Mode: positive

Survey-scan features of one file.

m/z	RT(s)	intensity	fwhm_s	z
203.223	17	9.7e4	2	1
110.008	18	3.2e5	2	-
128.019	18	2.1e5	2	-
242.002	18	1.3e5	1	1
223.990	19	7.5e4	1	-
130.085	19	3.0e5	1	1
223.026	20	3.5e5	2	-
207.051	20	1.7e5	1	-
359.003	20	1.2e5	1	-
374.979	20	7.6e4	2	-
206.886	20	2.1e5	1	-
122.924	20	1.8e5	1	-
235.059	20	1.0e5	2	-
494.817	20	9.6e4	1	-
290.850	20	9.4e4	1	-
190.913	20	8.8e4	1	-
231.988	20	8.4e4	2	-
426.828	20	7.9e4	1	-
251.032	20	2.1e5	1	-
239.921	20	7.6e4	2	-
222.031	21	3.7e5	1	-
296.069	21	3.1e5	1	1
104.107	21	1.3e6	2	1
175.119	21	9.2e5	2	-
206.057	21	8.6e4	1	-
184.074	22	2.5e6	1	1
258.113	22	9.2e5	1	1
291.133	22	9.9e4	2	-
162.113	22	9.5e5	2	1
130.050	22	2.6e5	1	1
159.076	22	1.6e5	1	1
148.060	22	1.0e5	2	1
98.985	22	2.3e5	2	-
118.086	22	1.9e5	2	1
132.077	23	1.4e6	2	1
203.153	23	7.0e5	2	-
287.246	23	1.8e5	1	-
116.071	23	1.3e5	2	1
657.245	23	3.3e5	2	1
620.701	24	8.7e4	3	2
177.957	26	1.2e5	9	1
84.960	31	9.4e5	1	-
298.045	31	1.0e5	2	-
657.234	33	9.5e4	2	1
113.032	33	8.8e4	2	-
219.017	33	1.6e5	2	1
174.990	34	1.3e5	3	1
169.034	34	8.4e4	2	-
123.053	34	1.6e6	2	1
150.056	34	7.7e4	2	1
133.031	35	2.0e5	2	1
137.046	36	4.2e6	4	-
138.046	36	5.7e5	3	1
159.027	36	2.1e5	3	-
220.995	36	2.1e5	3	1
119.033	36	1.8e5	3	-
137.315	36	1.6e5	3	-
153.039	41	6.5e5	3	1
348.069	41	8.6e4	3	1
130.048	41	8.4e4	3	-
202.177	46	7.3e4	4	1
329.027	50	1.2e5	6	-
267.056	51	2.9e5	4	1
136.073	52	5.7e5	4	-
123.042	52	2.1e5	4	1
119.046	52	2.0e5	4	1
165.053	52	3.9e5	4	1
182.078	52	3.6e5	4	1
147.041	52	1.5e5	4	1
143.994	58	8.0e4	23	-
132.101	60	9.9e4	4	1
216.053	60	7.8e4	3	-
84.960	61	9.9e5	1	-
186.924	61	2.2e5	3	-
137.047	89	4.1e5	6	1
559.150	89	7.6e4	4	1
291.070	89	2.8e5	7	1
307.045	90	1.0e5	7	1
214.920	91	9.6e5	1	-
84.960	91	9.4e5	1	-
344.880	91	1.8e5	2	-
238.886	91	9.9e4	2	-
298.045	91	9.3e4	1	-
143.997	104	1.2e5	22	-
188.066	107	9.4e4	3	1
125.987	110	1.4e5	52	-
120.083	114	3.2e6	3	1
166.086	114	6.4e5	3	1
369.110	114	7.4e4	2	1
103.055	114	7.8e5	2	1
95.050	114	8.6e4	2	1
118.065	114	8.2e4	2	-
320.096	116	2.2e5	2	1
250.093	118	8.8e4	2	1
271.073	119	1.3e5	2	1
214.919	121	1.0e6	1	1
84.960	121	8.9e5	1	-
186.924	121	2.0e5	2	-
232.930	121	9.6e4	1	-
298.045	121	8.2e4	1	-
